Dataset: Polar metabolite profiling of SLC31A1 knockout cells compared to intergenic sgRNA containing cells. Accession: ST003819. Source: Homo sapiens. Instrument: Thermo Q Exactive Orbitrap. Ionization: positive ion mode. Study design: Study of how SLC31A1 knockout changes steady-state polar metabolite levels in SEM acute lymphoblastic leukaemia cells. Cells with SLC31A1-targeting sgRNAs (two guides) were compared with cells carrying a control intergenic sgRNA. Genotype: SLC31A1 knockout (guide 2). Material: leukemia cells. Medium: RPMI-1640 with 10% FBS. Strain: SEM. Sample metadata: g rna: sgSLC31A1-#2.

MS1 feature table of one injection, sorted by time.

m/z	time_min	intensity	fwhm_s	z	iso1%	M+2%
171.055	3.14	1.7e5	13	-	-	-
218.081	3.14	1.4e5	22	-	-	-
256.968	3.14	1.1e5	16	-	-	-
141.066	3.16	1.1e6	17	-	-	-
214.091	3.16	9.5e5	150	-	-	-
138.055	3.16	5.4e5	15	-	-	-
188.092	3.16	2.0e5	23	-	-	-
119.060	3.16	1.1e5	15	-	-	-
170.117	3.18	6.2e5	21	1	19	-
142.123	3.18	2.7e5	20	-	-	-
188.128	3.18	2.2e5	22	-	-	-
124.112	3.18	1.5e5	20	-	-	-
238.107	3.20	2.5e5	17	-	-	-
529.234	3.20	2.4e5	26	-	-	-
96.044	3.20	2.3e5	12	-	-	-
105.074	3.20	1.7e5	87	-	-	-
123.040	3.20	1.1e5	97	-	-	-
125.096	3.20	1.1e5	19	-	-	-
200.055	3.22	2.2e5	17	-	-	-
250.093	3.22	2.0e5	14	-	-	-
172.054	3.22	1.8e5	12	-	-	-
255.170	3.22	1.3e5	23	-	-	-
235.060	3.22	1.2e5	14	-	-	-
226.071	3.22	1.1e5	30	-	-	-
205.013	3.22	1.0e5	6	-	-	-
154.086	3.24	2.8e5	89	-	-	-
417.194	3.24	2.5e5	34	-	-	-
128.071	3.24	2.2e5	30	-	-	-
199.108	3.24	1.9e5	26	-	-	-
128.034	3.24	1.3e5	16	-	-	-
240.050	3.24	1.2e5	8	-	-	-
223.024	3.24	1.0e5	6	-	-	-
88.076	3.26	1.1e6	124	-	-	-
95.060	3.26	4.9e5	14	-	-	-
86.060	3.26	4.8e5	119	-	-	-
210.040	3.26	3.1e5	14	-	-	-
479.183	3.26	1.6e5	19	-	-	-
164.067	3.26	1.1e5	78	-	-	-
85.076	3.28	5.3e5	7	-	-	-
198.076	3.28	4.3e5	19	-	-	-
271.318	3.28	3.3e5	61	-	-	-
146.081	3.28	3.0e5	14	-	-	-
211.071	3.28	2.0e5	17	-	-	-
162.076	3.30	4.7e5	16	-	-	-
693.991	3.30	3.9e5	19	1	29	25
158.081	3.30	1.7e5	51	-	-	-
148.097	3.30	1.0e5	14	-	-	-
172.060	3.32	2.3e5	12	-	-	-
200.092	3.32	1.5e5	20	-	-	-
113.023	3.32	1.4e5	13	-	-	-
155.045	3.32	1.1e5	26	-	-	-
355.144	3.34	4.3e5	16	-	-	-
301.136	3.34	3.1e5	20	-	-	-
504.887	3.34	1.8e5	20	-	-	-
331.147	3.34	1.6e5	19	-	-	-
212.085	3.34	1.6e5	77	-	-	-
199.071	3.34	1.4e5	29	-	-	-
457.200	3.36	2.0e5	35	-	-	-
439.177	3.36	1.3e5	20	-	-	-
367.144	3.36	1.1e5	14	-	-	-
130.050	3.36	1.0e5	37	-	-	-
415.179	3.36	1.0e5	54	-	-	-
500.875	3.38	5.0e5	23	1	17	-
631.027	3.38	4.0e5	21	1	35	-
559.997	3.38	1.8e5	33	1	31	-
131.027	3.38	1.4e5	7	-	-	-
400.204	3.38	1.2e5	19	-	-	-
333.163	3.40	1.5e5	26	-	-	-
164.131	3.40	1.3e5	23	-	-	-
272.110	3.40	1.2e5	19	-	-	-
172.152	3.40	1.2e5	106	-	-	-
199.060	3.40	1.2e5	24	-	-	-
187.108	3.40	1.0e5	16	-	-	-
483.908	3.42	5.7e5	30	-	-	-
942.819	3.42	4.6e5	16	1	35	42
201.087	3.42	3.1e5	50	-	-	-
139.087	3.42	3.0e5	16	-	-	-
327.047	3.42	2.9e5	14	-	-	-
240.086	3.42	2.8e5	14	-	-	-
563.986	3.42	2.2e5	21	-	-	-
127.043	3.42	1.4e5	12	-	-	-
166.050	3.42	1.4e5	55	-	-	-
212.106	3.42	1.3e5	19	-	-	-
937.865	3.42	1.1e5	14	-	-	-
257.065	3.42	1.1e5	22	-	-	-
152.034	3.42	1.1e5	80	-	-	-
373.168	3.42	1.0e5	56	-	-	-
170.045	3.44	6.5e5	16	-	-	-
233.092	3.44	6.2e5	20	1	17	-
381.020	3.44	4.9e5	28	1	19	-
121.076	3.44	2.5e5	15	-	-	-
272.060	3.44	2.2e5	12	-	-	-
72.044	3.44	1.3e5	13	-	-	-
275.103	3.44	1.1e5	35	-	-	-
365.008	3.44	1.0e5	31	-	-	-
101.071	3.45	9.6e5	16	-	-	-
211.140	3.45	5.4e5	24	-	-	-
223.071	3.45	1.9e5	19	-	-	-
134.081	3.45	1.1e5	9	-	-	-
255.097	3.45	9.9e4	22	-	-	-
